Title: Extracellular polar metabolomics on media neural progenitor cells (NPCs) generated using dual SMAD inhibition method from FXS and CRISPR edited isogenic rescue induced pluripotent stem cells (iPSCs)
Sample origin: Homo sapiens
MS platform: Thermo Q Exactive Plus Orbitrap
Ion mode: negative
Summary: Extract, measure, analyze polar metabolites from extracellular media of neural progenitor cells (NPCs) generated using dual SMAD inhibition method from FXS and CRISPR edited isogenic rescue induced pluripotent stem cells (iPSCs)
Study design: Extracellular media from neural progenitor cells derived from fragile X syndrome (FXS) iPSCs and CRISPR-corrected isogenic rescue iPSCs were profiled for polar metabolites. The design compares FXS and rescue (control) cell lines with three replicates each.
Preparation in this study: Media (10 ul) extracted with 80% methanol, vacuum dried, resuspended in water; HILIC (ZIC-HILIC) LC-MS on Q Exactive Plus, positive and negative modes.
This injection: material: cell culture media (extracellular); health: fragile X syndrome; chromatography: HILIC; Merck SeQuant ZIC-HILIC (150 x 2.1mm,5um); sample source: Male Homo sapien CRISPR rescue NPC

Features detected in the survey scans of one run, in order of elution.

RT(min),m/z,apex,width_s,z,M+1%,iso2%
8.09,99.019,2.7e5,8,-,-,-
8.09,96.055,2.6e5,6,-,-,-
8.09,96.008,2.5e5,7,-,-,-
8.09,164.082,2.4e5,10,-,-,-
8.09,166.061,2.4e5,9,-,-,-
8.09,417.188,2.1e5,9,-,-,-
8.09,139.050,2.1e5,21,-,-,-
8.09,108.055,2.1e5,7,-,-,-
8.09,123.019,2.1e5,16,-,-,-
8.09,150.030,2.0e5,10,-,-,-
8.09,134.071,2.0e5,17,-,-,-
8.09,139.006,1.9e5,14,-,-,-
8.09,135.067,1.6e5,6,-,-,-
8.09,241.084,1.6e5,5,-,-,-
8.09,138.030,1.6e5,6,-,-,-
8.09,111.055,1.6e5,14,-,-,-
8.09,239.087,1.4e5,16,-,-,-
8.09,165.066,1.4e5,6,-,-,-
8.09,162.077,1.2e5,11,-,-,-
8.09,227.052,1.2e5,8,-,-,-
8.09,273.038,1.1e5,20,-,-,-
8.09,94.950,8.2e4,18,-,-,-
8.09,262.084,8.0e4,20,-,-,-
8.09,226.083,8.0e4,14,-,-,-
8.09,275.036,7.9e4,5,-,-,-
8.09,227.068,7.4e4,6,-,-,-
8.09,493.164,7.4e4,8,-,-,-
8.09,232.028,6.9e4,34,-,-,-
8.09,472.968,6.3e4,4,-,-,-
8.10,311.169,6.9e5,20,-,-,-
8.10,445.083,6.7e5,11,1,18,4
8.10,335.095,1.1e5,8,-,-,-
8.10,563.129,9.6e4,11,-,-,-
8.10,514.284,6.0e4,25,-,-,-
8.12,361.007,8.1e5,18,1,16,9
8.12,385.092,6.2e5,8,1,18,-
8.12,141.018,5.2e5,18,-,-,-
8.12,94.992,1.8e5,27,-,-,-
8.12,444.086,1.8e5,10,-,-,-
8.12,135.011,1.7e5,13,-,-,-
8.12,239.064,1.3e5,8,-,-,-
8.12,137.940,1.2e5,13,-,-,-
8.12,153.030,1.2e5,7,-,-,-
8.12,278.981,8.6e4,27,-,-,-
8.12,227.064,7.8e4,3,-,-,-
8.12,255.072,6.4e4,4,-,-,-
8.12,385.115,9.3e4,10,-,-,-
8.14,403.103,5.8e5,10,-,-,-
8.14,93.033,5.4e5,178,-,-,-
8.14,74.992,2.4e5,21,-,-,-
8.14,248.080,1.5e5,6,-,-,-
8.14,456.984,1.5e5,24,1,21,-
8.14,151.039,1.3e5,8,-,-,-
8.14,152.034,1.1e5,13,-,-,-
8.14,241.072,1.1e5,4,-,-,-
8.14,238.128,1.0e5,130,-,-,-
8.14,323.110,1.0e5,4,-,-,-
8.14,313.100,8.8e4,5,-,-,-
8.14,346.056,7.2e4,17,-,-,-
8.14,365.090,6.1e4,6,-,-,-
8.16,74.023,8.4e5,6,-,-,-
8.16,129.031,7.0e5,23,-,-,-
8.16,170.045,5.6e5,31,-,-,-
8.16,142.050,4.5e5,110,-,-,-
8.16,78.965,4.0e5,186,-,-,-
8.16,151.050,3.5e5,20,-,-,-
8.16,481.165,3.3e5,17,1,23,-
8.16,281.027,3.1e5,11,-,-,-
8.16,145.043,2.8e5,6,-,-,-
8.16,126.055,2.4e5,41,-,-,-
8.16,360.011,2.1e5,17,-,-,-
8.16,217.083,1.7e5,17,-,-,-
8.16,382.048,1.5e5,10,-,-,-
8.16,306.077,1.2e5,18,-,-,-
8.16,148.068,1.1e5,7,-,-,-
8.16,147.061,9.1e4,6,-,-,-
8.16,338.049,6.6e4,4,-,-,-
8.16,369.120,6.6e4,4,-,-,-
8.16,493.120,6.0e4,14,-,-,-
8.17,459.170,8.5e5,17,-,-,-
8.17,333.111,3.2e5,10,-,-,-
8.17,461.168,1.3e5,17,1,25,-
8.17,555.155,1.0e5,14,1,24,-
8.17,629.221,6.9e4,16,-,-,-
8.17,649.215,6.2e4,18,-,-,-
8.19,126.018,4.2e5,14,-,-,-
8.19,145.071,3.9e5,18,-,-,-
8.19,144.029,3.6e5,13,-,-,-
8.19,627.221,2.9e5,16,-,-,-
8.19,145.038,2.1e5,13,-,-,-
8.19,323.079,1.9e5,17,1,21,-
8.19,110.043,1.8e5,20,-,-,-
8.19,128.047,1.7e5,6,-,-,-
8.19,167.034,1.3e5,6,-,-,-
8.19,494.168,8.5e4,10,-,-,-
8.19,314.103,6.1e4,11,-,-,-
8.19,495.164,3.1e5,11,1,19,5
8.19,432.129,9.5e4,8,-,-,-
8.19,332.115,8.5e4,10,-,-,-
8.21,167.043,8.3e5,26,-,-,-
8.21,100.039,5.7e5,26,-,-,-
8.21,84.044,5.5e5,16,-,-,-
8.21,292.059,5.2e5,11,-,-,-
8.21,79.956,4.3e5,16,-,-,-
8.21,97.039,2.8e5,21,-,-,-
8.21,173.056,2.3e5,17,-,-,-
8.21,128.029,2.1e5,6,-,-,-
8.21,315.101,1.3e5,10,-,-,-
8.21,185.041,1.3e5,16,-,-,-
8.21,138.055,1.2e5,26,-,-,-
8.21,138.018,1.0e5,10,-,-,-
8.21,185.111,9.3e4,7,-,-,-
8.21,164.082,9.3e4,6,-,-,-
8.21,297.972,6.6e4,7,-,-,-
8.22,353.090,1.9e5,11,-,-,-
8.22,458.126,1.5e5,8,1,16,-
8.22,643.198,1.3e5,17,1,22,-
8.22,271.004,6.4e4,10,-,-,-
8.24,200.056,5.7e5,36,-,-,-
8.24,291.131,3.0e5,11,-,-,-
8.24,99.055,2.8e5,17,-,-,-
8.24,168.014,2.6e5,14,-,-,-
8.24,229.083,2.5e5,11,-,-,-
8.24,286.060,2.3e5,12,-,-,-
8.24,356.150,1.8e5,21,-,-,-
8.24,152.045,1.7e5,6,-,-,-
8.24,228.099,1.6e5,9,-,-,-
8.24,123.019,1.6e5,6,-,-,-
8.24,96.044,1.5e5,23,-,-,-
8.24,178.072,1.4e5,27,-,-,-
8.24,137.071,1.3e5,26,-,-,-
8.24,97.181,1.3e5,18,-,-,-
8.24,72.044,1.3e5,13,-,-,-
8.24,193.072,1.2e5,6,-,-,-
8.24,195.077,1.1e5,10,-,-,-
8.24,234.099,8.2e4,4,-,-,-
8.24,438.115,8.0e4,11,-,-,-
8.24,329.087,7.9e4,20,-,-,-
8.24,270.111,7.1e4,6,-,-,-
8.24,334.115,7.1e4,7,-,-,-
8.24,221.067,7.1e4,4,-,-,-
8.24,259.095,6.6e4,10,-,-,-
8.24,460.172,2.3e5,17,-,-,-
8.24,607.228,1.5e5,10,1,24,-
8.24,628.223,1.2e5,17,-,-,-
8.24,557.146,6.5e4,14,1,20,-
8.26,77.968,5.9e5,64,-,-,-
8.26,230.067,3.2e5,8,-,-,-
8.26,475.147,2.7e5,16,-,-,-
8.26,253.083,2.4e5,17,-,-,-
8.26,209.093,1.6e5,8,-,-,-
8.26,166.017,1.4e5,10,-,-,-
8.26,271.094,1.3e5,20,-,-,-
8.26,223.051,1.2e5,6,-,-,-
8.26,329.078,1.1e5,18,-,-,-
8.26,289.104,1.0e5,11,1,18,-
8.26,157.013,8.2e4,16,-,-,-
8.26,315.118,6.8e4,17,-,-,-
8.26,418.147,6.4e4,11,-,-,-
8.26,662.102,6.3e4,16,1,25,-
8.26,468.130,7.1e4,10,-,-,-
8.28,145.005,5.8e5,8,-,-,-
8.28,201.019,2.2e5,8,-,-,-
8.28,313.101,1.3e5,12,-,-,-
8.28,182.046,1.0e5,34,-,-,-
8.28,191.019,1.0e5,16,-,-,-
8.28,468.119,9.9e4,10,-,-,-
8.28,267.066,8.3e4,30,-,-,-
8.28,201.088,7.7e4,7,-,-,-
8.28,352.093,6.8e4,13,-,-,-
8.28,322.083,6.6e4,14,-,-,-
8.29,540.054,7.0e4,18,1,24,-
8.31,272.078,5.3e5,17,-,-,-
8.31,108.044,2.8e5,63,-,-,-
8.31,94.976,1.8e5,8,-,-,-
8.31,529.158,1.7e5,9,1,21,-
8.31,132.037,1.6e5,34,-,-,-
8.31,154.050,1.5e5,58,-,-,-
8.31,236.104,1.4e5,21,-,-,-
8.31,258.062,1.0e5,11,-,-,-
8.31,164.071,8.9e4,96,-,-,-
8.31,490.186,8.9e4,14,-,-,-
8.33,467.127,5.0e5,10,-,-,-
8.33,311.110,2.1e5,11,-,-,-
8.33,146.024,1.0e5,34,-,-,-
8.33,132.041,9.0e4,14,-,-,-
8.33,152.034,8.4e4,23,-,-,-
8.33,321.024,1.1e5,26,-,-,-
8.35,114.018,8.3e5,20,-,-,-
8.35,145.068,7.0e5,20,-,-,-
8.35,180.066,1.3e5,27,-,-,-
8.35,140.071,1.2e5,100,-,-,-
8.35,148.062,1.2e5,6,-,-,-
8.35,141.066,8.5e4,9,-,-,-
8.35,247.039,6.3e4,8,-,-,-
8.35,121.032,6.0e4,10,-,-,-
8.36,487.215,9.1e4,13,1,22,-
8.38,145.005,1.6e5,7,-,-,-
8.38,470.152,1.2e5,13,1,17,-
8.38,145.078,1.1e5,6,-,-,-
